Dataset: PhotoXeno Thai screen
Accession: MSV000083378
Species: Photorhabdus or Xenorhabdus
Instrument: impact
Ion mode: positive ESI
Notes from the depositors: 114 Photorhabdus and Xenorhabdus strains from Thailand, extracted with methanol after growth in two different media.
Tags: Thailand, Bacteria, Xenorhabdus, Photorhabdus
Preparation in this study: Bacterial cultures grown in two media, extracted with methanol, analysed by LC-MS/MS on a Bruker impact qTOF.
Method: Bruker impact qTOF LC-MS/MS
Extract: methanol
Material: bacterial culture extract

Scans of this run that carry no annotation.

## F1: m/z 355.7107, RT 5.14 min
103.053 21
107.048 11
110.070 32
117.069 19
120.080 100
121.083 15
126.101 29
129.069 12
129.102 18
130.050 16
133.084 10
136.076 11
147.112 21
153.101 10
159.092 32
173.043 23
201.105 13
347.168 9

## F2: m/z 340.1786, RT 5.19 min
120.080 4
122.082 3
126.102 2
131.048 3
133.085 6
134.026 3
138.064 2
144.077 3
147.039 2
166.087 5
177.112 3
214.088 4
331.658 3
332.158 2
337.170 24
337.672 9
338.176 2
340.178 100

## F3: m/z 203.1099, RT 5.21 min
96.055 21
103.051 34
114.035 29
115.053 100
117.069 56
118.063 51
122.083 35
125.969 19
128.061 51
129.069 35
131.090 22
132.089 21
141.069 67
142.074 24
153.069 41
154.077 30
155.065 41
159.080 23

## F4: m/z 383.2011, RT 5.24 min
99.043 29
105.032 28
107.048 20
129.054 20
133.086 68
134.026 100
136.973 64
154.985 22
214.987 56
230.960 39
261.131 23
308.975 30
347.168 21
368.186 22
379.179 77
379.682 63
379.722 22
380.218 22

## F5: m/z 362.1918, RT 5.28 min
99.043 1
104.052 1
111.042 1
120.080 1
122.026 1
122.065 2
126.101 1
133.085 7
134.026 3
144.077 6
155.070 1
166.091 4
177.112 3
330.209 2
359.183 8
359.684 5
360.183 2
362.191 100

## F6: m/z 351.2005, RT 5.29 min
102.067 15
105.032 17
110.070 39
120.080 36
123.043 15
124.080 24
126.101 19
129.102 13
133.085 100
136.973 11
144.076 34
146.094 11
151.039 17
177.111 35
193.051 18
221.137 21
239.105 17
334.213 11

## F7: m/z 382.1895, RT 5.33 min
99.043 36
100.050 24
111.043 31
122.064 43
129.054 12
131.070 13
133.085 100
134.088 10
144.077 29
155.069 26
166.091 24
173.080 9
175.097 8
177.112 17
188.105 12
219.123 13
241.135 11
382.188 11

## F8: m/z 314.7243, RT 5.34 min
107.048 27
110.070 47
120.079 43
122.095 23
126.103 23
129.068 45
129.102 48
130.064 59
134.026 30
143.116 24
147.111 22
157.065 100
159.091 28
256.132 79
257.117 25
257.134 22
297.080 28
301.157 23

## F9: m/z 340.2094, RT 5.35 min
102.066 39
103.053 83
105.067 39
106.064 56
107.048 31
107.086 22
110.071 60
120.078 39
122.095 22
126.101 62
129.102 30
131.048 100
133.084 33
134.096 25
134.954 25
150.091 42
189.137 22
214.088 47

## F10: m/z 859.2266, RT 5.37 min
97.027 2
136.061 72
137.063 4
348.070 100
349.073 12
410.026 5
540.034 7
859.228 5

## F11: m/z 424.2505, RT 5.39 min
99.042 6
120.080 50
129.101 6
133.084 15
134.026 8
147.113 4
152.056 100
153.058 9
176.106 11
177.112 5
221.129 18
227.102 11
231.113 6
249.124 8
260.198 7
294.117 9
340.187 5
424.252 6

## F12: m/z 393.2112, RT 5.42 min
105.032 8
122.026 16
123.044 9
129.102 21
132.011 12
134.026 10
149.023 12
208.042 7
229.086 30
243.048 10
270.148 9
271.133 34
340.702 21
341.206 10
354.703 100
355.203 19
355.705 16
374.143 21

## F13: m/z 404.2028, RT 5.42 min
99.043 31
100.050 14
111.043 38
122.064 40
129.054 18
131.070 16
133.085 100
134.026 45
134.043 22
144.077 22
150.058 23
155.069 23
166.091 16
177.112 29
229.086 33
241.136 15
271.133 32
404.203 14

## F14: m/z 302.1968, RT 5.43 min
105.032 15
105.069 35
110.070 14
116.069 12
120.079 21
129.102 25
151.038 15
157.063 13
173.060 100
189.055 20
201.056 54
213.090 14
241.085 15
256.133 62
257.137 13
269.081 34
285.074 17
287.091 19

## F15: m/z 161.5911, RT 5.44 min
100.942 3
105.058 2
107.035 3
108.019 42
109.023 3
110.026 2
115.052 4
117.054 3
120.079 5
121.040 3
123.043 5
135.030 16
136.015 20
143.072 4
148.040 6
150.054 7
151.038 100
152.043 6

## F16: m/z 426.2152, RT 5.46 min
96.043 6
97.027 2
99.043 2
123.116 2
126.054 13
133.085 3
136.061 31
144.065 20
152.056 7
224.166 3
236.164 4
284.185 3
302.196 3
348.070 23
349.073 2
423.207 3
423.710 2
426.215 100

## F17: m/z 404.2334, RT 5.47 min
99.043 18
100.051 11
111.043 14
122.064 29
131.071 9
133.085 100
134.045 10
137.045 22
144.077 50
155.070 14
157.064 9
166.090 26
177.112 32
188.104 10
197.110 9
219.123 12
229.086 14
271.133 15

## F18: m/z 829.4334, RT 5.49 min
97.025 2
99.043 2
107.066 2
111.042 2
133.083 2
136.060 9
156.076 2
217.131 2
263.136 2
335.666 2
348.072 9
349.073 2
413.257 2
497.088 13
498.086 2
506.261 2
807.460 2
829.437 100

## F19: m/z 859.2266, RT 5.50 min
97.027 3
136.061 70
137.063 4
348.070 100
349.073 12
410.027 4
540.035 7
647.226 2
859.226 5

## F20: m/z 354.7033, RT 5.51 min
107.049 21
110.070 83
115.051 14
120.081 20
126.102 13
129.102 14
130.064 100
132.080 34
134.026 14
137.023 19
144.080 15
156.076 45
159.092 64
167.006 12
170.061 24
187.088 15
253.127 15
351.142 20

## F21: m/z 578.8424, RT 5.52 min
305.021 2
325.951 14
326.955 3
345.051 4
361.072 4
362.078 6
363.069 3
383.010 7
388.056 3
424.036 3
440.031 4
453.061 4
454.067 2
479.078 6
480.080 2
497.088 100
498.091 32
499.091 7

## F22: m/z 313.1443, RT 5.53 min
110.070 58
115.053 11
117.056 8
130.064 100
131.068 9
132.080 40
133.084 5
142.064 14
144.080 11
156.077 47
159.092 47
160.094 6
169.076 9
170.060 31
171.064 4
171.092 5
235.119 9
253.130 6

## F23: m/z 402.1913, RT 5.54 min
105.032 34
106.035 2
123.043 9
132.065 100
133.068 6
137.023 3
179.070 6
220.096 5
229.086 26
230.089 3
271.133 14
272.137 3
384.181 6

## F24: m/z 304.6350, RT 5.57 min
105.069 38
107.048 52
110.070 89
111.008 40
120.079 50
126.055 31
129.100 43
130.064 100
136.974 52
156.076 26
170.059 62
175.074 95
216.814 32
222.147 35
229.083 31
244.113 55
291.157 46
301.190 31

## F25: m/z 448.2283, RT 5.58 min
99.042 2
111.042 3
130.064 4
132.081 2
133.085 9
134.025 3
137.022 2
144.077 4
156.078 2
170.060 2
177.114 2
308.160 3
313.149 7
444.178 9
444.767 2
445.177 3
445.217 4
448.228 100

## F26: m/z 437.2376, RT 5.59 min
99.044 3
111.043 3
129.055 3
133.086 10
134.025 3
160.046 3
166.072 100
167.075 10
177.111 4
182.060 3
185.127 5
226.087 2
229.085 6
260.104 3
271.132 4
393.210 4
435.219 5
435.290 5

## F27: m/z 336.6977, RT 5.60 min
104.052 14
105.032 12
106.036 11
110.070 8
120.079 33
125.023 100
134.026 9
141.054 10
146.063 15
151.039 52
166.086 11
209.043 9
229.086 12
230.089 14
259.096 14
272.136 13
274.038 27
276.037 11

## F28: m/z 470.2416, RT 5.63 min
99.043 1
133.085 3
144.076 1
177.112 1
230.114 1
247.146 1
252.127 1
274.137 1
296.154 1
308.161 1
318.165 1
437.235 1
459.250 3
459.751 1
467.233 2
467.735 2
467.767 1
470.241 100

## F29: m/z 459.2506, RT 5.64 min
99.043 20
111.043 22
133.085 100
134.026 42
144.076 23
166.000 14
166.090 19
177.112 23
188.103 15
230.114 25
240.115 43
252.127 26
271.077 16
272.086 18
308.161 65
393.209 15
435.220 13
459.248 17

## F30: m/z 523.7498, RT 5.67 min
106.064 9
107.048 23
131.048 27
149.059 13
209.129 22
227.140 8
380.667 11
402.170 9
493.244 19
493.737 17
494.238 11
502.247 24
502.748 14
515.236 100
515.738 45
516.238 23
516.737 11
523.751 16

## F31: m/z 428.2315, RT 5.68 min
102.066 40
111.071 6
124.080 35
131.069 3
133.085 100
134.089 6
146.093 14
155.098 26
168.107 5
177.112 37
199.126 11
221.139 9
243.048 5
243.151 3
254.129 3
255.137 3
285.094 3
428.232 8

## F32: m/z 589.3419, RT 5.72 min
95.048 6
111.043 6
113.058 8
131.069 9
133.085 100
137.060 6
155.070 8
175.096 7
177.113 34
195.123 10
199.097 7
221.139 7
239.149 12
243.123 12
283.175 10
287.149 10
327.201 6
331.175 8

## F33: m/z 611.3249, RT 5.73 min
111.043 1
133.085 17
155.069 1
177.112 6
179.049 2
199.097 1
221.139 1
243.122 2
287.147 2
308.090 2
309.177 1
375.201 1
600.334 3
600.836 2
608.317 6
608.820 4
609.328 2
611.325 100

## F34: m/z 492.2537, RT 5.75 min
99.042 6
111.043 9
122.063 7
129.054 6
133.085 42
144.077 11
155.069 5
155.097 4
166.090 7
177.112 16
186.086 3
188.104 4
219.126 3
241.135 5
329.187 3
383.007 4
479.076 3
492.254 100

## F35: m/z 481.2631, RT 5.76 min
99.042 14
120.080 14
131.048 20
133.084 47
156.075 14
166.088 14
185.092 17
212.060 80
213.087 28
271.132 22
347.690 25
421.242 90
421.743 37
477.784 100
478.287 45
478.786 42
479.248 23
479.743 14

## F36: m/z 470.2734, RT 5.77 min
102.066 13
124.079 8
133.033 8
133.085 100
144.076 70
155.098 13
166.090 74
177.113 35
188.103 48
210.116 25
232.128 27
254.145 12
298.168 8
324.719 10
331.726 8
371.267 11
461.267 34
461.766 18

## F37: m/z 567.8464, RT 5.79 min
131.049 29
133.085 97
134.025 27
136.074 27
148.059 52
249.109 100
339.234 26
359.051 88
371.269 53
371.770 27
376.074 32
387.253 44
387.753 69
494.324 35
556.299 38
558.845 36
564.388 38
567.845 75

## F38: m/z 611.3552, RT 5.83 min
95.048 7
111.043 8
113.058 6
131.069 6
133.085 100
134.089 8
177.112 37
179.048 6
195.121 9
199.096 7
221.139 8
239.149 10
243.121 10
283.174 8
285.093 6
287.149 6
327.202 8
371.229 6

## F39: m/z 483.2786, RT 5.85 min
102.066 11
122.063 6
124.080 7
133.085 100
144.076 73
155.097 5
166.090 68
175.096 5
177.112 39
188.103 44
210.116 24
212.060 13
221.138 19
232.130 20
254.141 8
265.164 5
271.133 5
483.277 10

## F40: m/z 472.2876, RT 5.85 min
102.066 27
120.080 5
124.079 29
132.101 5
133.085 100
134.090 6
146.093 16
155.099 27
157.065 36
158.069 10
177.112 51
199.125 16
221.139 12
243.152 6
260.072 15
261.077 10
432.176 13
470.745 6

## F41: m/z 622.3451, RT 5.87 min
131.070 23
133.084 100
157.063 22
177.111 24
270.183 18
302.151 34
312.155 31
335.142 68
336.141 18
349.189 18
435.294 52
437.235 26
481.264 23
538.795 19
618.332 37
618.825 20
619.337 18
622.339 21

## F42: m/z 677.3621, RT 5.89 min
131.070 1
133.085 17
175.097 1
177.112 7
221.139 2
239.149 1
243.124 1
283.175 1
287.150 1
331.174 1
375.200 1
437.235 1
666.373 3
666.874 2
674.355 5
674.856 4
675.361 2
677.364 100

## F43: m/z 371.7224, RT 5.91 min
110.070 14
126.102 6
130.064 13
134.096 44
135.098 5
197.141 5
286.196 14
286.696 4
291.157 9
293.185 8
300.194 6
335.730 18
336.230 6
349.727 100
350.228 41
350.731 9
362.717 6
371.723 18

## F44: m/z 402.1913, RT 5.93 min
105.032 80
106.035 6
123.043 30
132.065 100
133.068 6
137.023 6
137.045 10
165.091 7
179.070 8
183.080 5
211.075 3
229.086 80
230.090 10
271.133 41
272.136 9

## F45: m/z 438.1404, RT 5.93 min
105.032 4
120.080 5
129.102 3
134.026 100
135.028 5
136.022 4
136.042 3
148.972 8
165.999 10
166.073 4
213.091 5
229.086 3
239.107 17
243.048 17
254.130 7
255.137 8
285.094 3
287.110 4

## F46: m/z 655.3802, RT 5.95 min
130.064 36
131.068 9
133.085 100
134.089 7
155.069 11
173.020 8
177.112 39
199.096 9
221.138 9
239.148 10
243.123 10
283.176 13
285.145 8
287.149 11
327.202 10
371.226 8
373.165 63
374.168 20

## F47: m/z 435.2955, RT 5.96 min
130.064 4
133.086 3
134.026 100
135.030 5
136.042 4
143.117 4
148.972 8
165.999 16
166.073 9
171.113 5
239.107 4
243.048 10
254.130 8
255.137 13
271.131 4
285.093 6
287.109 8
435.295 5

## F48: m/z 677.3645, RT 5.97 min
111.043 5
113.059 6
131.070 11
133.085 100
134.089 6
155.070 6
175.095 6
177.112 40
221.139 9
239.149 8
283.175 9
287.149 6
327.202 9
331.175 5
371.226 6
375.201 6
415.254 6
677.366 45

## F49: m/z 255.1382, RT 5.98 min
95.048 2
108.020 11
130.065 4
135.031 3
136.015 9
150.054 3
151.038 100
152.042 21
153.042 2
178.086 3
206.081 10
207.083 3
208.059 3
251.104 3

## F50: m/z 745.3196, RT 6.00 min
130.064 100
131.068 10
133.085 5
242.092 10
244.108 3
373.166 73
374.169 19
375.172 2
743.403 9

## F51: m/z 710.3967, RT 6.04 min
113.059 8
131.070 8
133.085 100
177.113 28
217.104 10
221.140 7
243.122 10
261.132 16
287.149 9
305.158 13
349.184 14
393.211 15
437.236 17
481.263 21
525.288 19
569.315 14
707.365 9
710.401 25

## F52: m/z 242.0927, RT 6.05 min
95.047 5
98.059 14
103.053 16
105.044 5
105.069 100
106.073 15
110.070 6
118.919 9
120.080 21
130.066 9
136.930 5
152.063 6
154.073 13
178.972 5
198.069 8
222.095 6
226.121 10
240.102 13

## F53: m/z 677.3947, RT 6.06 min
98.983 18
130.063 18
131.071 11
133.085 77
173.021 37
177.112 40
265.164 14
271.131 12
285.150 11
307.127 100
308.132 26
375.202 14
389.158 30
390.168 12
393.185 12
395.146 42
396.150 13
440.957 11

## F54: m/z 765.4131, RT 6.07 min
133.085 33
155.070 2
175.096 2
177.112 13
221.139 3
239.148 2
283.176 2
287.149 2
305.158 2
327.200 2
393.210 2
419.230 2
754.425 4
754.926 2
762.406 2
762.937 4
763.434 3
765.415 100

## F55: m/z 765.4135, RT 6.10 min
113.059 2
131.069 2
133.085 24
134.089 3
155.070 2
177.112 11
221.139 2
305.157 2
327.201 2
331.175 2
481.262 2
569.316 2
754.425 3
754.927 3
762.406 3
762.933 4
763.437 4
765.416 100

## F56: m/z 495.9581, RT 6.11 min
131.069 5
133.085 100
134.089 7
155.098 6
157.086 6
177.112 33
185.129 6
195.121 6
221.139 8
239.149 8
283.175 8
327.202 8
371.228 5
415.254 6
491.837 10
492.339 18
492.840 5
495.959 12

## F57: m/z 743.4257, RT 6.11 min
111.043 7
131.070 8
133.085 100
134.089 8
137.059 4
175.097 8
177.112 43
221.139 10
239.149 7
243.122 4
265.165 6
283.177 8
327.201 8
331.175 6
371.228 7
415.253 5
419.228 4
459.280 5

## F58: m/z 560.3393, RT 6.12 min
102.066 18
115.074 6
124.079 13
133.085 100
144.079 6
146.093 10
155.099 15
177.112 65
199.124 12
221.138 29
243.153 13
265.164 6
349.182 6
437.237 9
481.260 7
517.934 6
525.288 7
554.639 7

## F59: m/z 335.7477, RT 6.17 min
120.080 58
121.084 6
129.101 41
130.064 10
130.085 29
131.049 11
134.026 12
147.112 71
171.149 100
172.153 11
185.165 64
186.168 8
199.144 37
213.159 48
242.185 8
260.197 77
261.201 10
312.228 10

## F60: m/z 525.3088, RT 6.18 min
99.043 5
113.059 5
131.070 6
133.085 100
134.089 6
155.070 5
157.086 5
175.096 6
177.112 38
195.123 7
221.138 9
239.149 7
283.175 8
327.201 6
371.228 6
415.252 5
459.279 5
525.309 15
